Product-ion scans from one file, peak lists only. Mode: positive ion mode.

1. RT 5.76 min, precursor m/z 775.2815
84.081 100;
129.103 45;
167.056 28;
241.375 28

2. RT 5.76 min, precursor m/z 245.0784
79.055 84;
91.054 100;
97.029 64;
119.086 78;
141.070 53;
187.075 70;
227.105 79

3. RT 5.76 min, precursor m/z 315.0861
93.070 14;
147.081 11;
161.060 22;
223.075 20;
251.070 17;
257.044 100;
271.061 75;
297.077 23

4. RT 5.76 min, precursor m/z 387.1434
79.055 12;
91.055 16;
105.070 11;
122.036 63;
155.061 7;
167.070 90;
203.071 13;
337.107 7;
357.133 100

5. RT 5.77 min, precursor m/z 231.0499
69.034 100;
81.034 53;
97.029 18;
99.044 34;
105.071 11;
119.086 22;
127.039 33;
133.101 6;
142.077 9;
157.065 17;
171.117 18;
185.059 15;
203.070 14;
214.144 34

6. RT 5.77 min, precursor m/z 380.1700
82.066 10;
88.040 26;
159.080 7;
181.049 11;
187.075 13;
201.092 13;
216.820 16;
239.106 7;
247.096 54;
272.164 12;
288.160 8;
296.113 100;
301.143 11

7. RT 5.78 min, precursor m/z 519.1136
91.055 21;
126.948 16;
137.060 100;
215.706 48

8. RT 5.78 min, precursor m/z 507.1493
97.029 15;
133.049 13;
145.028 25;
167.070 34;
315.049 17;
330.073 100

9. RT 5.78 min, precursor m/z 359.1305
57.070 18;
75.044 17;
137.060 13;
167.071 21;
197.117 46;
263.070 15;
308.745 11;
315.142 100

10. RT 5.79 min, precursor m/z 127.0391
59.542 43;
69.034 100

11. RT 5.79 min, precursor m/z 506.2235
69.034 100;
107.049 21;
154.062 84

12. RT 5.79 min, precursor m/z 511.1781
70.065 28;
127.037 34;
215.704 100;
263.126 47
